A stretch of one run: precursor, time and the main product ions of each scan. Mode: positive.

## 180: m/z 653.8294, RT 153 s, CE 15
**Main peaks [over 15%]** 301.0700
**Other peaks [up to 15%]** 168.0061	236.0725	248.1253	280.0639	282.0723	283.0689	286.0475	302.0769	303.0779	428.1884	477.0949	477.1052

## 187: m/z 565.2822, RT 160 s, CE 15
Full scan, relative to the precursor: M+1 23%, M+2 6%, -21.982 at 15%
**Main peaks [over 15%]** 565.2820
**Other peaks [up to 15%]** 565.2112	565.2451

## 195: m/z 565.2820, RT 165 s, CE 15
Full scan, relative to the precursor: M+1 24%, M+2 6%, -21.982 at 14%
**Main peaks [over 15%]** 565.2823
**Other peaks [up to 15%]** 177.1638	391.2255

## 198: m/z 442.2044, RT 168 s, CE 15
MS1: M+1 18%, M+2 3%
**Main peaks [over 15%]** 262.1415	442.2047
**Other peaks [up to 15%]** 203.0535	263.1442	264.1571	271.0600

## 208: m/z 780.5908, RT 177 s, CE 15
**Main peaks [over 15%]** 595.6098	732.8341	776.7911	776.9813	777.3840	777.6025	777.7899	778.6412	780.5823	780.6002
**Other peaks [up to 15%]** 84.0436	187.1442	459.2550	621.8632	714.8680	758.1895	773.3681	777.6924

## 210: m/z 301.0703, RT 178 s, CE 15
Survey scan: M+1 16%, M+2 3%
**Main peaks [over 15%]** 259.1109	260.1176
**Other peaks [up to 15%]** 121.0760	146.0587	149.0708	163.1240	168.0060	172.0795	175.0862	188.0387	203.0497	204.1486	230.0832	237.0552	242.0392	261.1072	286.0461	301.0693

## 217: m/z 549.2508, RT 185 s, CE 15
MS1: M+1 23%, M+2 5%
**Main peaks [over 15%]** 549.2504
**Other peaks [up to 15%]** 503.2451

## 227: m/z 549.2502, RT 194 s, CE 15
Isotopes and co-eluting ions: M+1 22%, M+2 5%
**Main peaks [over 15%]** 549.2506
**Other peaks [up to 15%]** 503.2460	504.2458

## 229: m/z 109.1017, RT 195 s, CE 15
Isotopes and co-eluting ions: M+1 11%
**Main peaks [over 15%]** 91.1969	97.3852	103.8397	109.1019

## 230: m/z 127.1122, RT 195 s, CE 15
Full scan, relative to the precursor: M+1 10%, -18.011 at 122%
**Main peaks [over 15%]** 58.5058	67.6891	103.0528	115.0545

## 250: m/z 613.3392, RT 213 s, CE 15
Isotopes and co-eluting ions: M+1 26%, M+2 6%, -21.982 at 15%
**Main peaks [over 15%]** 131.0503	613.3400
**Other peaks [up to 15%]** 103.0556	132.0542	145.0302	180.8955	196.0731	228.1604	235.1552	251.0402	251.1483	295.1764	330.0381	411.1883	411.1996	439.2233	606.2337	607.3265

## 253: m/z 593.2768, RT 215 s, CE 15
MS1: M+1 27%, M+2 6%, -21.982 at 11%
**Main peaks [over 15%]** 593.2768
**Other peaks [up to 15%]** 547.2715

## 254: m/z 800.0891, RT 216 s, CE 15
**Main peaks [over 15%]** 131.0502	235.1670	411.1986	412.1994	800.0906
**Other peaks [up to 15%]** 143.1187	199.0231	687.8440	707.8231	743.3790	744.3693	751.5002	757.0741	757.7457	763.7866	784.5160	785.3706	795.0164

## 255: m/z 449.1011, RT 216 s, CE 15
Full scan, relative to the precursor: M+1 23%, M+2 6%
**Main peaks [over 15%]** 135.1164	151.1104	183.0862	194.0828	207.0610	209.0687	223.0693	273.1280	273.1681	274.1616	283.1353	327.1739	353.0882	359.1640	366.1214	403.1924	411.1935	431.2501

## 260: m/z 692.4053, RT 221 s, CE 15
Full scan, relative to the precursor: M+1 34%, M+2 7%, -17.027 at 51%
**Main peaks [over 15%]** 120.0800	156.0728	162.0176	173.0816	217.0971	229.9975	231.1381	263.0865	293.0455	293.0711	302.0105	319.1216	357.0789	390.0615	516.2937	580.9329	621.8130	675.3789

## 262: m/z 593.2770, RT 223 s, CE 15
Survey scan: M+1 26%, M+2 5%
**Main peaks [over 15%]** 593.2772
**Other peaks [up to 15%]** 547.2700

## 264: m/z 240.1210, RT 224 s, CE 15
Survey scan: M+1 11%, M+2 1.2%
**Main peaks [over 15%]** 79.0567	79.9748	81.0678	93.0694	103.0542	105.0688	123.1167	136.0435	139.1125	153.0240	155.0627	165.1031	186.0412	193.1051	194.0980	200.0256	225.1081	240.1220

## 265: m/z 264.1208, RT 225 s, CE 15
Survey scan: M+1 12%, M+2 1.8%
**Main peaks [over 15%]** 81.0009	95.0862	105.0687	105.0724	119.0873	121.0633	124.0390	129.0715	147.1156	153.0231	163.1140	165.0233	182.9377	206.1383	209.0492	222.1486	225.0821	227.0646

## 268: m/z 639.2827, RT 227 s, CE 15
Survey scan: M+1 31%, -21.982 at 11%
**Main peaks [over 15%]** 639.2818
**Other peaks [up to 15%]** 206.0671	303.0567	535.1653	575.7397	593.2742	594.2795	595.2862	613.6853

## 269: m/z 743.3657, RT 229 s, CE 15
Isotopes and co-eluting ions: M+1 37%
**Main peaks [over 15%]** 743.3650
**Other peaks [up to 15%]** 180.8960	305.1571	620.2673	697.3602

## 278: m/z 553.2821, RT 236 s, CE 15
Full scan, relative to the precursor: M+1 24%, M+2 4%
**Main peaks [over 15%]** 553.2824
**Other peaks [up to 15%]** 507.2766	508.2792

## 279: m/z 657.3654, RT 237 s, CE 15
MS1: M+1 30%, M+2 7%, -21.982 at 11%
**Main peaks [over 15%]** 657.3658
**Other peaks [up to 15%]** 183.1168	333.1021	417.1714	640.4637

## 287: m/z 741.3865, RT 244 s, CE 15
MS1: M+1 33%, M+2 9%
**Main peaks [over 15%]** 741.3863
**Other peaks [up to 15%]** 741.3447

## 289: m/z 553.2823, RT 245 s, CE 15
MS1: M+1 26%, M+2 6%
**Main peaks [over 15%]** 553.2819
**Other peaks [up to 15%]** 170.1077	201.0767	225.0812	230.9785	254.0671	270.0986	291.1460	295.9084	296.7939	317.2117	319.1164	345.1622	351.1423	376.9966	440.2008	493.2156	535.1136

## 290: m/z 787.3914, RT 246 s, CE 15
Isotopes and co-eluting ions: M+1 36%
**Main peaks [over 15%]** 787.3920
**Other peaks [up to 15%]** 741.3793

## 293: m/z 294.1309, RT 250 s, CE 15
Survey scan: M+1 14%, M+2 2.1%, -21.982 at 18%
**Main peaks [over 15%]** 69.0339	79.0556	128.0613	137.0265	153.9950	158.1107	160.0201	191.0379	193.0528	193.1709	195.0804	196.0363	209.0286	210.0800	211.0619	219.9920	257.0977	294.1330

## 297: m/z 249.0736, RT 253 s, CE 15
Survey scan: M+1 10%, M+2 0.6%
**Main peaks [over 15%]** 117.0592	135.0126	146.0625	148.1128	149.9064	155.0901	193.0533	209.0264	211.0652	249.0723
**Other peaks [up to 15%]** 82.0673	91.0571	129.0695	132.9027	133.0923	147.0795	147.1144	211.1473

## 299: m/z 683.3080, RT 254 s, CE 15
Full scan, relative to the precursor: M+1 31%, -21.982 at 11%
**Main peaks [over 15%]** 683.3080
**Other peaks [up to 15%]** 637.2916	637.3051	638.3030	638.3136

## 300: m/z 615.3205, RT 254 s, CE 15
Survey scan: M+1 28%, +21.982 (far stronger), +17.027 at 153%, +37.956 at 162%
**Main peaks [over 15%]** 83.0483	89.0599	103.0546	133.0872	171.1480	193.0854	249.1149	303.1405	314.0450	369.6851	425.1498	441.6772	449.7303	469.1377	487.2953	547.2075	550.5992	573.2953

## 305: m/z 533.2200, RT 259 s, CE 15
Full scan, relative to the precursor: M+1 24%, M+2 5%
**Main peaks [over 15%]** 533.2197
**Other peaks [up to 15%]** 153.1257	308.9943	356.4279	402.6955	457.0981	487.2161	501.2590	501.7686	502.3291

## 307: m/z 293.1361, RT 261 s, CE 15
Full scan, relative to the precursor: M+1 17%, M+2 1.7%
**Main peaks [over 15%]** 293.1376
**Other peaks [up to 15%]** 101.0626	134.0979	170.0470	176.0957	178.0782	180.0775	191.1165	229.0595	229.0757	239.1814	250.2070	250.2545	252.9481	255.0825	257.1119	269.0781	275.1248

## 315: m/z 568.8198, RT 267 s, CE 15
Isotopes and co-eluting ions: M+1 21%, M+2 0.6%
**Main peaks [over 15%]** 134.0456	183.1513	228.1706	245.0779	251.0933	284.0757	350.1248	367.2380	388.1136	390.1302	402.2681	413.2686	424.2764	527.0864	530.3300	560.3050	562.2181	568.8152

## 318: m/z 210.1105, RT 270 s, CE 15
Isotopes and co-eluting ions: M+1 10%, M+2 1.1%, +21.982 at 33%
**Main peaks [over 15%]** 55.0192	65.0379	107.0527	109.9834	112.9904	114.0265	125.0562	148.0861	150.1371	154.0672	159.1140	162.1831	163.0600	163.1086	164.0284	166.0666	167.0875	181.0642

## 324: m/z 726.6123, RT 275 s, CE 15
**Main peaks [over 15%]** 132.0808	213.0914	543.2924	599.0419	635.2903	635.3305	646.8503	677.4877	681.3295	682.3304	700.1382	705.3330	723.4376
**Other peaks [up to 15%]** 168.0694	187.0742	560.1301	584.8900	653.3345

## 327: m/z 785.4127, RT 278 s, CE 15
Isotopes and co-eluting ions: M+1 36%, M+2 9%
**Main peaks [over 15%]** 785.4123
**Other peaks [up to 15%]** 120.0820	233.0842	235.1322	263.0881	293.1039	301.9050	397.1824	398.1841	411.1623	412.1662	413.1416	413.1527	463.1338	473.1126	513.1506	747.3813	769.3435

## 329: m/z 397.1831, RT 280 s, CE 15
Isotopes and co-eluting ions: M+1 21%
**Main peaks [over 15%]** 397.1825
**Other peaks [up to 15%]** 185.0421	203.0540

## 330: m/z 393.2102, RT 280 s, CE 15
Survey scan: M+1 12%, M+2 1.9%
**Main peaks [over 15%]** 79.0548	85.0151	93.0711	98.9753	109.0342	119.0187	127.0399	135.1156	158.0607	161.0302	185.0403	233.0850	255.8037	291.9177	323.1206	353.0431	377.1881	393.2071

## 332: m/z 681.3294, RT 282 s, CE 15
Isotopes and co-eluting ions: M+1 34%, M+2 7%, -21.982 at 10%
**Main peaks [over 15%]** 681.3290
**Other peaks [up to 15%]** 635.3156	635.3285	636.3257

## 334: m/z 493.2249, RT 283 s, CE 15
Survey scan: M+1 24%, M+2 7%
**Main peaks [over 15%]** 493.2245
**Other peaks [up to 15%]** 153.0175	158.9982	188.9684	189.0488	229.1587	241.8492	243.0881	244.0990	317.0602	317.0989	320.0881	331.7731	379.1636	411.2605	447.2183	448.2216	479.9230

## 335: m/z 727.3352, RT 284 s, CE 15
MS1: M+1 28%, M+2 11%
**Main peaks [over 15%]** 727.3342
**Other peaks [up to 15%]** 382.9938	634.1174	681.3269	681.3430	682.3346	725.3736

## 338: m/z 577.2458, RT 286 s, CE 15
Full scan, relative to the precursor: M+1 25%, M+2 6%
**Main peaks [over 15%]** 577.2462
**Other peaks [up to 15%]** 531.2405	532.2434

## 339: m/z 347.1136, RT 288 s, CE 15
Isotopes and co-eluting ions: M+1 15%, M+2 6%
**Main peaks [over 15%]** 271.0600
**Other peaks [up to 15%]** 138.0442	153.0174	215.0692	243.0664	277.0976	330.0281

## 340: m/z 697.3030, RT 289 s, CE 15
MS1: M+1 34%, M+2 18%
**Main peaks [over 15%]** 697.3034
**Other peaks [up to 15%]** 390.2031

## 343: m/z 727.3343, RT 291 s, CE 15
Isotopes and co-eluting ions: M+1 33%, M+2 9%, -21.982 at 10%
**Main peaks [over 15%]** 727.3352
**Other peaks [up to 15%]** 681.3297	682.3345

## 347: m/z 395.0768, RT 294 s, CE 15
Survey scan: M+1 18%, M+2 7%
**Main peaks [over 15%]** 176.1063	192.1385	216.1393	234.1482	235.1537
**Other peaks [up to 15%]** 109.0509	148.0757	150.0908	162.0919	176.0718	188.1066	192.1024	204.1024	219.0467	309.0066	315.0215	395.0708	395.0807

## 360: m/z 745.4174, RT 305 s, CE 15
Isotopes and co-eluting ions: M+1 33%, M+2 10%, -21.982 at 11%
**Main peaks [over 15%]** 745.4160
**Other peaks [up to 15%]** 129.1028	367.0209	368.0276	388.9763	397.9176	402.9579	501.1197	516.1865	579.1763	590.2451	591.8342	594.1781	647.2697	694.3668	708.6506	720.7431	731.3972

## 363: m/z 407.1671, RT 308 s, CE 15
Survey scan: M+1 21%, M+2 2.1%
**Main peaks [over 15%]** 231.1365	407.1660
**Other peaks [up to 15%]** 135.0803	174.0948	186.0913	212.1158	232.1358	232.1416	274.1573	287.0685	314.0966	320.2041	324.9804	326.9855	367.0252

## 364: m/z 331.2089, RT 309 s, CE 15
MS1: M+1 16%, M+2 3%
**Main peaks [over 15%]** 331.2087
**Other peaks [up to 15%]** 77.0401	118.0799	123.0422	144.0042	157.0664	159.0707	168.0795	196.0820	197.0872	212.1246	245.8775	246.1112	258.0833	274.1105	284.1033	293.0420	315.0440

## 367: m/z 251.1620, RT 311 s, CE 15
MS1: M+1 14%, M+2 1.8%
**Main peaks [over 15%]** 209.1211	251.1627
**Other peaks [up to 15%]** 119.0872	132.9062	149.9076	150.9071	157.0655	167.9184	172.0538	172.8606	173.0635	174.0691	177.0903	187.0757	188.0797	190.9345	221.0480	235.1310

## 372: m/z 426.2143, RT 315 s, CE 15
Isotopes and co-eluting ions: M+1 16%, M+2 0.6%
**Main peaks [over 15%]** 426.2147
**Other peaks [up to 15%]** 162.0912	163.0886	222.0535	246.0593	254.0999	295.8776	299.1471	309.0087	369.1502	385.7826	387.4070	398.3556	412.3900

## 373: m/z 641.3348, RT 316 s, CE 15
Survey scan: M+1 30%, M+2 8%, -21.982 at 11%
**Main peaks [over 15%]** 641.3347
**Other peaks [up to 15%]** 595.3290	596.3312

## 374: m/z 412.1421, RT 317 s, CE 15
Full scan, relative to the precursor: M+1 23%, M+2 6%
**Main peaks [over 15%]** 173.0839	174.0882	188.1070
**Other peaks [up to 15%]** 89.0416	189.1108	190.1141	364.1407

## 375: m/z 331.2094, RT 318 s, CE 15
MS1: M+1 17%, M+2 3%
**Main peaks [over 15%]** 331.2087
**Other peaks [up to 15%]** 93.0702	109.0663	128.0634	166.9659	185.1393	194.0590	197.0989	204.0861	221.0856	226.0691	250.8291	274.0713	292.0138	301.0927	313.1389	314.2217	315.0830

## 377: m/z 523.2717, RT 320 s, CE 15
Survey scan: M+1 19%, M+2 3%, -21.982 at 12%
**Main peaks [over 15%]** 523.2717
**Other peaks [up to 15%]** 163.0796	243.1264	271.0648	321.1320	341.3058	349.0001	382.0848	403.3036	434.6683	450.1982	474.2382	492.5361	502.0066	508.8155	512.2299	513.7827	521.5089

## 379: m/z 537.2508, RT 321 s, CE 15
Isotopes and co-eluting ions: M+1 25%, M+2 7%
**Main peaks [over 15%]** 537.2509
**Other peaks [up to 15%]** 349.2057	491.2446	492.2449	492.2542

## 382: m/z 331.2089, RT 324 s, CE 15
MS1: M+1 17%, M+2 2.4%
**Main peaks [over 15%]** 331.2089
**Other peaks [up to 15%]** 82.9815	132.0833	147.0834	159.1149	165.0017	167.8626	196.0822	204.1870	209.9352	231.1014	232.8223	255.0654	259.0603	259.0744	259.0850	264.0557	278.1231

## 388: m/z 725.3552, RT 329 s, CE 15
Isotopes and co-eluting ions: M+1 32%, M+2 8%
**Main peaks [over 15%]** 725.3556
**Other peaks [up to 15%]** 679.3497	680.3526

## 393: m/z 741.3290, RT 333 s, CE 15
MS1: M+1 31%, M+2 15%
**Main peaks [over 15%]** 741.3279
**Other peaks [up to 15%]** 86.0979	173.1301	443.1956	514.9165	555.2943	651.6376	653.1573	716.5145	721.8885	732.2510	732.3752

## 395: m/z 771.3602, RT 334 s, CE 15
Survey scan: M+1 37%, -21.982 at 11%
**Main peaks [over 15%]** 771.3598
**Other peaks [up to 15%]** 164.9211	706.2136	721.8110	725.3574	735.6981	761.9503	768.2607

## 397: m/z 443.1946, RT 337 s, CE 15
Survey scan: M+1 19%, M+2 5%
**Main peaks [over 15%]** 181.0528	205.0558	223.0649	241.0746	443.1933
**Other peaks [up to 15%]** 153.0239	163.0422	167.0372	175.0428	179.0372	224.0675	242.0777	259.0875	263.1767	267.2050

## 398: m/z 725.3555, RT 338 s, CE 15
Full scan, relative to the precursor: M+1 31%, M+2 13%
**Main peaks [over 15%]** 485.2379	614.2770	615.2831	725.3539
**Other peaks [up to 15%]** 485.2278	486.2325	523.2218	568.2749	579.5415	584.2614	590.2976	595.3350	596.2690	607.0386	615.2726	636.1055	663.0383	709.3545

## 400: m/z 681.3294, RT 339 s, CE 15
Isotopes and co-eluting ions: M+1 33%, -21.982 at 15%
**Main peaks [over 15%]** 681.3254
**Other peaks [up to 15%]** 84.0814	110.0699	129.1026	320.6889	378.1492	435.2075	489.2493	543.0224	565.2645	589.0505	641.0926	651.8210	656.2023	656.4869	660.2498	662.3259	664.3887

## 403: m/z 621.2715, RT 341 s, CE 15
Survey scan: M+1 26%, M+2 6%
**Main peaks [over 15%]** 621.2715
**Other peaks [up to 15%]** 575.2646	576.2696

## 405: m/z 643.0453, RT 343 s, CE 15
**Main peaks [over 15%]** 84.0813	86.0983	129.1019	136.0768	240.1333	359.1173	398.2022	473.2362	503.2419	511.2148	546.6156	574.3182	607.0942	607.2894	618.6968	620.0161	633.7657	643.0490

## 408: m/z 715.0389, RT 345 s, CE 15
**Main peaks [over 15%]** 129.1016	545.5969	575.0028	578.5553	659.2938	661.7613	667.1013	673.7510	674.0007	674.8453	677.1561	688.7381	696.4166	698.5296	705.6970	712.7793	713.3070	715.0381

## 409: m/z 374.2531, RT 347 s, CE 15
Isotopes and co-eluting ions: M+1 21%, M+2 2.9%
**Main peaks [over 15%]** 139.0738	148.0487	159.9292	163.1083	167.1072	186.0913	200.1063	201.1114	206.0598	234.0947	239.0715	252.1940	291.0298	313.1724	329.1886	336.0422	355.1487	374.2557

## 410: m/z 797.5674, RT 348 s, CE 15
**Main peaks [over 15%]** 70.0663	84.0816	86.0970	129.1031	634.5840	635.3417	667.1136	703.9607	741.3159	750.2054	775.2065	776.4142	777.4229	778.7747	778.9601	788.2354	789.7797	797.5676

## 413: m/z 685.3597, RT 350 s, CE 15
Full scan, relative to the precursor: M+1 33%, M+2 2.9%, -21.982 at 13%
**Main peaks [over 15%]** 685.3597
**Other peaks [up to 15%]** 639.3559	640.3561

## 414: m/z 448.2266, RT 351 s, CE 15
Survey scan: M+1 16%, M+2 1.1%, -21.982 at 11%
**Main peaks [over 15%]** 109.0304	109.9827	121.0653	138.0540	151.0877	185.1225	189.0582	207.1390	243.1484	259.0912	273.0775	273.1076	289.1537	296.0323	370.7786	433.2697	435.2051	448.2296

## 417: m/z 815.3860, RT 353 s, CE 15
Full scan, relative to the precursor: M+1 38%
**Main peaks [over 15%]** 815.3860
**Other peaks [up to 15%]** 756.6661	769.3779	770.3796

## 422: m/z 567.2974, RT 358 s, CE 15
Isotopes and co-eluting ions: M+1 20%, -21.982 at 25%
**Main peaks [over 15%]** 567.2977
**Other peaks [up to 15%]** 473.7632

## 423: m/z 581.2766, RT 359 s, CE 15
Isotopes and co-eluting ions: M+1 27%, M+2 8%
**Main peaks [over 15%]** 581.2761
**Other peaks [up to 15%]** 535.2708	536.2747

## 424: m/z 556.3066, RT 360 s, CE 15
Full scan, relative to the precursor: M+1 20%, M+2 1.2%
**Main peaks [over 15%]** 217.1059	261.1300	261.1354	305.1566	349.1793	349.1891	369.8859	393.2065	393.2131	419.9869	435.2101	437.2357	440.8057	481.2562	481.2672	482.2670	525.2934	547.2708

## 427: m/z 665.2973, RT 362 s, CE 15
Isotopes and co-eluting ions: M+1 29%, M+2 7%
**Main peaks [over 15%]** 665.2973
**Other peaks [up to 15%]** 619.2918	620.2969

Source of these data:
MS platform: Waters SYNAPT G2-S
